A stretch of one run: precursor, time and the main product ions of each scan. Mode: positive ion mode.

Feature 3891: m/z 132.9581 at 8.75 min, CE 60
|m/z|Height|
|:-:|:-:|
|56.942|127|
|59.930|40|
|68.982|237|
|72.937|86|
|86.993|627|
|90.948|61|
|91.024|52|
|101.008|35|
|104.963|61|
|105.003|1000|
|109.035|21|
|118.968|24|
|119.019|303|
|122.974|35|
|123.014|186|

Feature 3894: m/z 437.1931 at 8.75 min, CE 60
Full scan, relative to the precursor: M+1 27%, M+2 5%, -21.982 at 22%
|m/z|Height|
|:-:|:-:|
|303.121|19|
|437.194|1000|

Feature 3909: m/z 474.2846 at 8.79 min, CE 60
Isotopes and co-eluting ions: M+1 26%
|m/z|Height|
|:-:|:-:|
|60.081|1000|

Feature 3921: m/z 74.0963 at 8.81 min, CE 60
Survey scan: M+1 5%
|m/z|Height|
|:-:|:-:|
|56.050|10|
|74.097|1000|

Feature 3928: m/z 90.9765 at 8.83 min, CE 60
|m/z|Height|
|:-:|:-:|
|59.049|416|
|61.029|945|
|62.982|595|
|65.039|1000|

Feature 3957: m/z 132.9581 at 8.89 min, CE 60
|m/z|Height|
|:-:|:-:|
|56.942|118|
|59.930|37|
|68.982|226|
|72.937|68|
|86.993|681|
|90.948|64|
|91.024|61|
|101.008|34|
|104.963|47|
|105.003|1000|
|109.035|21|
|118.967|24|
|119.019|292|
|123.014|173|

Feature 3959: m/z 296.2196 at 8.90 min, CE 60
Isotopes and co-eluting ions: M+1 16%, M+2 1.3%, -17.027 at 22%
|m/z|Height|
|:-:|:-:|
|55.054|53|
|66.012|28|
|67.054|53|
|69.070|41|
|73.088|31|
|74.097|30|
|79.054|38|
|81.070|43|
|84.959|46|
|93.070|47|
|95.086|43|
|126.996|37|
|225.743|46|
|264.193|56|
|296.220|1000|

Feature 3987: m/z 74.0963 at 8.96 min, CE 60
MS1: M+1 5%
|m/z|Height|
|:-:|:-:|
|56.050|10|
|74.097|1000|

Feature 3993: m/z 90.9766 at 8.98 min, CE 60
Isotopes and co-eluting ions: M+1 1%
|m/z|Height|
|:-:|:-:|
|59.049|827|
|61.029|811|
|62.982|769|
|65.039|1000|
|86.046|262|

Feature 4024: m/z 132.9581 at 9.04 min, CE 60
|m/z|Height|
|:-:|:-:|
|56.942|107|
|59.930|41|
|68.982|220|
|72.937|74|
|86.993|664|
|90.948|55|
|91.024|53|
|101.009|36|
|104.963|43|
|105.003|1000|
|109.035|21|
|118.968|31|
|119.019|290|
|123.014|174|

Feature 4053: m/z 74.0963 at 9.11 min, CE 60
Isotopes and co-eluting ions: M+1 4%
|m/z|Height|
|:-:|:-:|
|56.050|9|
|74.097|1000|

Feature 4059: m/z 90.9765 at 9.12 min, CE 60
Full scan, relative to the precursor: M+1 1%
|m/z|Height|
|:-:|:-:|
|59.049|517|
|60.920|269|
|61.028|996|
|62.982|1000|
|65.039|416|
|84.963|301|

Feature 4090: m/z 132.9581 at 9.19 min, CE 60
|m/z|Height|
|:-:|:-:|
|56.942|114|
|59.930|36|
|68.982|249|
|72.937|62|
|86.993|694|
|90.948|48|
|91.024|53|
|101.009|37|
|104.964|46|
|105.003|1000|
|109.035|21|
|118.968|36|
|119.019|291|
|123.014|175|

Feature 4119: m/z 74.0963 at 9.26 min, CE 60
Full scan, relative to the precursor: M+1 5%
|m/z|Height|
|:-:|:-:|
|56.050|9|
|74.097|1000|

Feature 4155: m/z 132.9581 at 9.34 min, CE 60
|m/z|Height|
|:-:|:-:|
|56.942|88|
|59.931|25|
|68.982|231|
|72.937|50|
|86.993|656|
|90.948|43|
|91.024|52|
|101.008|33|
|104.964|35|
|105.003|1000|
|119.019|312|
|123.014|177|

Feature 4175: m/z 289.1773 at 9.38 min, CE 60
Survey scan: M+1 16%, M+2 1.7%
|m/z|Height|
|:-:|:-:|
|90.977|36|
|201.089|1000|

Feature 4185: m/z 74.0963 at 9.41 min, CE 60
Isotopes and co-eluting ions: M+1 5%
|m/z|Height|
|:-:|:-:|
|56.050|9|
|74.097|1000|

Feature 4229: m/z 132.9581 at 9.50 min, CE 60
|m/z|Height|
|:-:|:-:|
|56.942|83|
|59.930|30|
|68.982|258|
|72.937|57|
|86.993|710|
|90.948|59|
|91.024|57|
|101.008|45|
|104.964|26|
|105.003|1000|
|118.967|23|
|119.019|305|
|123.014|170|

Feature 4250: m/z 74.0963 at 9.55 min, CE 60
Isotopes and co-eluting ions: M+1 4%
|m/z|Height|
|:-:|:-:|
|56.050|6|
|74.097|1000|

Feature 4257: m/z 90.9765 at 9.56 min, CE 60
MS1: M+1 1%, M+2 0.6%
|m/z|Height|
|:-:|:-:|
|59.049|374|
|61.028|733|
|62.982|1000|
|65.039|394|
|90.977|211|

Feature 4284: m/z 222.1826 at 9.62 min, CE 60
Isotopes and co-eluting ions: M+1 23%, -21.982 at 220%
|m/z|Height|
|:-:|:-:|
|58.065|411|
|69.925|331|
|84.960|998|
|85.118|306|
|87.044|1000|
|171.029|331|
|222.186|505|

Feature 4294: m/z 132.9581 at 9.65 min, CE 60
|m/z|Height|
|:-:|:-:|
|56.942|77|
|59.930|26|
|68.982|244|
|72.937|49|
|86.993|697|
|90.948|49|
|91.024|50|
|101.008|44|
|104.963|32|
|105.003|1000|
|109.035|24|
|118.968|21|
|119.019|317|
|123.014|164|

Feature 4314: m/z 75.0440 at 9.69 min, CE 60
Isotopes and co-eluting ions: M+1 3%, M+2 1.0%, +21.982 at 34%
|m/z|Height|
|:-:|:-:|
|75.044|1000|
|75.100|522|

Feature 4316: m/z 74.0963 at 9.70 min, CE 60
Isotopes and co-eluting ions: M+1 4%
|m/z|Height|
|:-:|:-:|
|56.050|6|
|74.097|1000|

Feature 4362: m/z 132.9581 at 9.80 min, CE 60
|m/z|Height|
|:-:|:-:|
|56.942|88|
|59.930|27|
|68.982|236|
|72.937|51|
|86.993|692|
|90.948|44|
|91.024|49|
|101.008|36|
|104.963|26|
|105.003|1000|
|109.035|23|
|119.019|308|
|123.014|182|

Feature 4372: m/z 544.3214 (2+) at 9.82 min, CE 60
|m/z|Height|
|:-:|:-:|
|83.010|9|
|89.060|24|
|91.461|15|
|111.042|9|
|127.037|9|
|133.087|9|
|136.079|11|
|155.069|8|
|171.064|8|
|199.094|12|
|243.121|10|
|287.145|8|
|421.221|14|
|453.489|9|
|509.269|12|
|544.322|1000|
|553.296|13|
|597.328|14|
|641.349|13|
|685.386|9|
|691.940|9|
|1065.653|43|

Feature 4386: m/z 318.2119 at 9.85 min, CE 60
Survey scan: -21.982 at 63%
|m/z|Height|
|:-:|:-:|
|53.000|20|
|55.054|23|
|57.070|36|
|67.976|23|
|91.054|41|
|99.044|25|
|228.231|31|
|318.212|1000|

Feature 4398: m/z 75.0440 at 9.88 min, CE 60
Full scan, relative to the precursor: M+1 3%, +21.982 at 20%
|m/z|Height|
|:-:|:-:|
|74.988|7|
|75.044|1000|
|75.100|395|

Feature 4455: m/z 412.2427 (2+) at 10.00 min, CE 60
|m/z|Height|
|:-:|:-:|
|83.010|22|
|89.056|41|
|91.462|22|
|111.042|36|
|127.036|26|
|155.068|38|
|199.094|37|
|243.120|22|
|287.146|26|
|375.198|22|
|412.243|543|
|801.498|1000|
|802.502|133|

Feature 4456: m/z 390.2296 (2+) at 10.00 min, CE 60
|m/z|Height|
|:-:|:-:|
|83.010|28|
|84.159|30|
|84.165|33|
|91.459|34|
|111.042|43|
|112.049|27|
|127.037|23|
|155.068|54|
|171.063|28|
|199.095|35|
|243.120|37|
|287.148|21|
|331.174|25|
|347.170|21|
|390.230|119|
|419.225|22|
|435.221|21|
|757.472|1000|
|758.475|152|

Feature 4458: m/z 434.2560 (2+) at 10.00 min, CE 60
|m/z|Height|
|:-:|:-:|
|83.010|16|
|89.059|19|
|93.948|29|
|105.044|15|
|111.042|39|
|121.065|37|
|127.036|20|
|155.068|33|
|171.063|23|
|199.094|32|
|243.120|28|
|271.151|21|
|287.147|26|
|331.171|23|
|419.226|19|
|434.257|1000|
|507.279|23|
|845.524|729|
|846.529|86|

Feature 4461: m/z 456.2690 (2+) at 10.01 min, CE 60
|m/z|Height|
|:-:|:-:|
|83.010|11|
|89.060|22|
|91.054|13|
|95.048|12|
|98.840|17|
|111.042|27|
|114.066|15|
|121.065|21|
|127.036|15|
|155.068|20|
|171.063|17|
|199.095|16|
|215.088|11|
|243.121|13|
|271.152|15|
|287.146|20|
|331.172|11|
|375.202|14|
|456.270|1000|
|463.253|17|
|889.550|418|
|890.554|71|

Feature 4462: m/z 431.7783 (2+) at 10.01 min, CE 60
|m/z|Height|
|:-:|:-:|
|87.044|44|
|89.060|252|
|91.054|53|
|111.042|50|
|118.078|48|
|121.065|121|
|133.086|60|
|177.113|40|
|233.191|42|
|407.204|52|
|451.231|76|
|481.262|65|
|525.286|90|
|569.315|70|
|669.418|86|
|713.448|118|
|733.399|1000|
|734.405|111|
|757.471|49|
|801.491|49|
|845.525|422|
|846.526|73|

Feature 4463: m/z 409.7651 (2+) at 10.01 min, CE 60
|m/z|Height|
|:-:|:-:|
|57.070|1000|
|89.060|193|
|91.461|63|
|111.042|53|
|118.078|42|
|121.065|84|
|133.086|55|
|155.068|62|
|163.028|37|
|171.063|35|
|199.095|44|
|287.147|34|
|451.229|46|
|481.261|73|
|525.292|70|
|625.390|54|
|669.421|95|
|689.373|981|
|690.376|89|
|713.446|55|
|801.498|829|
|802.504|97|

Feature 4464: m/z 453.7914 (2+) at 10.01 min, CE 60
|m/z|Height|
|:-:|:-:|
|89.060|392|
|91.054|70|
|118.078|66|
|121.065|155|
|133.086|137|
|233.191|84|
|407.204|88|
|451.228|100|
|481.263|78|
|495.256|74|
|525.288|139|
|569.314|170|
|613.344|112|
|669.420|96|
|713.445|169|
|757.474|160|
|777.426|1000|
|778.428|132|
|801.500|77|
|845.527|145|
|889.551|389|
|890.542|58|

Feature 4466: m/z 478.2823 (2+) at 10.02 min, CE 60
|m/z|Height|
|:-:|:-:|
|73.028|12|
|83.010|9|
|89.060|16|
|91.462|15|
|111.042|19|
|119.570|15|
|121.065|17|
|127.037|9|
|133.086|10|
|155.068|14|
|171.063|11|
|199.095|11|
|243.121|11|
|287.146|12|
|331.174|13|
|478.283|1000|
|507.278|12|
|567.299|11|
|595.330|9|
|699.375|10|
|933.577|231|
|934.582|42|

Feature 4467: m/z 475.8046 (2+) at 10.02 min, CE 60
|m/z|Height|
|:-:|:-:|
|87.044|70|
|89.060|476|
|91.054|125|
|91.464|68|
|118.078|89|
|121.065|211|
|133.086|192|
|233.191|117|
|407.205|125|
|451.231|132|
|495.258|80|
|525.286|116|
|569.316|188|
|613.342|175|
|657.365|136|
|713.445|110|
|757.470|157|
|801.502|179|
|821.452|1000|
|822.456|135|
|889.553|141|
|933.574|210|

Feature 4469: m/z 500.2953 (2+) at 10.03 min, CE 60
|m/z|Height|
|:-:|:-:|
|73.028|8|
|89.060|17|
|111.042|16|
|121.065|10|
|125.073|15|
|155.068|15|
|199.094|10|
|243.121|11|
|271.152|7|
|287.147|9|
|331.175|10|
|375.200|11|
|391.194|8|
|435.222|8|
|463.253|13|
|479.245|8|
|500.296|1000|
|551.304|8|
|567.295|8|
|639.355|8|
|977.604|128|
|978.605|28|

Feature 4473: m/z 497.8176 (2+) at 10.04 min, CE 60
|m/z|Height|
|:-:|:-:|
|89.060|571|
|91.054|132|
|91.460|178|
|118.078|131|
|121.065|280|
|133.086|306|
|233.191|130|
|363.177|110|
|407.209|137|
|451.231|227|
|453.364|109|
|569.314|124|
|613.335|296|
|657.366|200|
|701.391|213|
|713.438|120|
|757.471|136|
|801.492|244|
|845.518|153|
|865.479|1000|
|933.570|179|
|977.595|193|

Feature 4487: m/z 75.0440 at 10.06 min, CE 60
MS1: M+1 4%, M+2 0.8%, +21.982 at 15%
|m/z|Height|
|:-:|:-:|
|75.044|1000|
|75.100|312|

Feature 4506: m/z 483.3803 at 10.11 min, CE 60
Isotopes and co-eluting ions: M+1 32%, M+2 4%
|m/z|Height|
|:-:|:-:|
|53.706|21|
|53.709|31|
|120.844|16|
|483.382|1000|

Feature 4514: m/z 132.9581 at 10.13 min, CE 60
|m/z|Height|
|:-:|:-:|
|56.942|54|
|59.930|26|
|68.982|281|
|72.937|42|
|86.993|726|
|90.948|31|
|91.024|60|
|101.008|46|
|104.963|22|
|105.003|1000|
|109.035|26|
|119.019|322|
|123.014|182|

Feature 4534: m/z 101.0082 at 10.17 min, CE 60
|m/z|Height|
|:-:|:-:|
|55.054|47|
|59.049|1000|
|69.070|210|

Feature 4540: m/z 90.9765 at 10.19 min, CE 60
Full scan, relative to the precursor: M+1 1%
|m/z|Height|
|:-:|:-:|
|59.049|1000|
|61.029|294|
|62.982|642|
|65.039|272|
|90.977|222|

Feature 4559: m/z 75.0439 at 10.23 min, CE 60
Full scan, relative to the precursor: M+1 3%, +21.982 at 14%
|m/z|Height|
|:-:|:-:|
|74.988|6|
|75.044|1000|
|75.100|287|

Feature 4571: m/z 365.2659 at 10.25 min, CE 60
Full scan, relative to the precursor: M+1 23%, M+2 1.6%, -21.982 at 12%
|m/z|Height|
|:-:|:-:|
|56.965|15|
|69.070|12|
|81.070|19|
|88.076|45|
|95.086|16|
|109.101|18|
|333.239|26|
|365.266|1000|

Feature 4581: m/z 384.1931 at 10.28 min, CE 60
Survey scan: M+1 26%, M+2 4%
|m/z|Height|
|:-:|:-:|
|54.048|492|
|60.081|872|
|67.054|587|
|90.977|1000|
|105.133|630|
|110.951|724|
|124.931|634|
|147.841|705|
|181.072|690|
|283.309|746|
|316.710|918|

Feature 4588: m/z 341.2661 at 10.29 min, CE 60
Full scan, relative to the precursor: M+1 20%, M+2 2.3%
|m/z|Height|
|:-:|:-:|
|55.054|10|
|56.965|6|
|67.054|13|
|69.070|17|
|81.070|18|
|83.085|7|
|90.977|12|
|95.085|17|
|107.086|5|
|109.101|13|
|121.102|5|
|123.117|9|
|341.267|1000|

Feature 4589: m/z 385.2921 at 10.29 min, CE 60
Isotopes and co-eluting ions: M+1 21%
|m/z|Height|
|:-:|:-:|
|324.327|8|
|385.293|1000|

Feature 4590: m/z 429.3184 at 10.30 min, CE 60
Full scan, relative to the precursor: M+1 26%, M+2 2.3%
|m/z|Height|
|:-:|:-:|
|107.329|18|
|429.319|1000|

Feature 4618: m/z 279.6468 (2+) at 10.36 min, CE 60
|m/z|Height|
|:-:|:-:|
|56.965|876|
|58.065|211|
|60.081|178|
|67.054|410|
|71.073|200|
|81.070|253|
|86.096|826|
|104.107|934|
|112.991|231|
|125.000|333|
|129.524|391|
|131.002|302|
|136.931|410|
|138.530|1000|
|148.532|234|
|154.942|355|
|157.538|983|
|166.543|315|
|172.952|337|
|184.074|667|
|198.968|277|
|319.195|182|

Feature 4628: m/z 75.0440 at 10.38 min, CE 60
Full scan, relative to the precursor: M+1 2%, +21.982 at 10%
|m/z|Height|
|:-:|:-:|
|74.988|7|
|75.044|1000|
|75.100|302|

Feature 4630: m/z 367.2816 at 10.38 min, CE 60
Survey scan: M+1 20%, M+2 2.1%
|m/z|Height|
|:-:|:-:|
|67.054|18|
|68.097|9|
|69.070|19|
|80.919|11|
|81.070|33|
|84.959|18|
|90.928|12|
|90.977|12|
|91.054|19|
|95.086|12|
|107.968|12|
|215.872|13|
|245.971|16|
|316.217|13|
|367.282|1000|

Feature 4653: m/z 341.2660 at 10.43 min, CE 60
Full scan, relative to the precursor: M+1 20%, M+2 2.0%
|m/z|Height|
|:-:|:-:|
|90.977|13|
|341.267|1000|

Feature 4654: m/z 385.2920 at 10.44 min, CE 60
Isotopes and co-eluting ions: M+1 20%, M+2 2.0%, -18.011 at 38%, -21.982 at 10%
|m/z|Height|
|:-:|:-:|
|90.977|6|
|96.322|18|
|385.293|1000|

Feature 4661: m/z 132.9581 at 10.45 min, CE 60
|m/z|Height|
|:-:|:-:|
|56.942|47|
|59.930|25|
|68.982|271|
|72.937|28|
|86.993|656|
|90.948|25|
|91.024|62|
|101.008|52|
|104.964|21|
|105.003|1000|
|119.019|336|
|123.014|165|

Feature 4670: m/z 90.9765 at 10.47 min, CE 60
|m/z|Height|
|:-:|:-:|
|59.049|1000|
|61.029|423|
|62.982|776|
|65.039|760|
|90.977|226|

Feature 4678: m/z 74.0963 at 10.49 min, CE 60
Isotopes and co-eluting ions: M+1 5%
|m/z|Height|
|:-:|:-:|
|56.058|5|
|74.097|1000|

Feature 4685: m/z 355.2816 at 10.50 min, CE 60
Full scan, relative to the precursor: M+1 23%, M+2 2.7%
|m/z|Height|
|:-:|:-:|
|88.820|16|
|355.282|1000|

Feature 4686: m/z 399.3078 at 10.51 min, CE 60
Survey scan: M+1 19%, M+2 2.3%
|m/z|Height|
|:-:|:-:|
|217.106|6|
|399.309|1000|

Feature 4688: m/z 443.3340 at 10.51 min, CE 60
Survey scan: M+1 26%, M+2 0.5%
|m/z|Height|
|:-:|:-:|
|110.833|14|
|443.335|1000|

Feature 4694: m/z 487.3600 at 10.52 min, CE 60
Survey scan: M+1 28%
|m/z|Height|
|:-:|:-:|
|121.839|16|
|487.362|1000|

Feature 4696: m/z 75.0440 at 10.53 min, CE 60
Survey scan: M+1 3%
|m/z|Height|
|:-:|:-:|
|74.988|7|
|75.044|1000|
|75.100|273|

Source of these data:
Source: Cormus domestica
Acquired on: Thermo Q Exactive Orbitrap
Run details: extract: ethanol:water 4:1; material: fruit; time: T1 (harvest ripening stage 1); method: positive mode, data-dependent top5 MS2; chromatography: Reversed phase; ACQUITY UPLC BEH C18 (100 x 2.1mm,1.7um)
Dataset: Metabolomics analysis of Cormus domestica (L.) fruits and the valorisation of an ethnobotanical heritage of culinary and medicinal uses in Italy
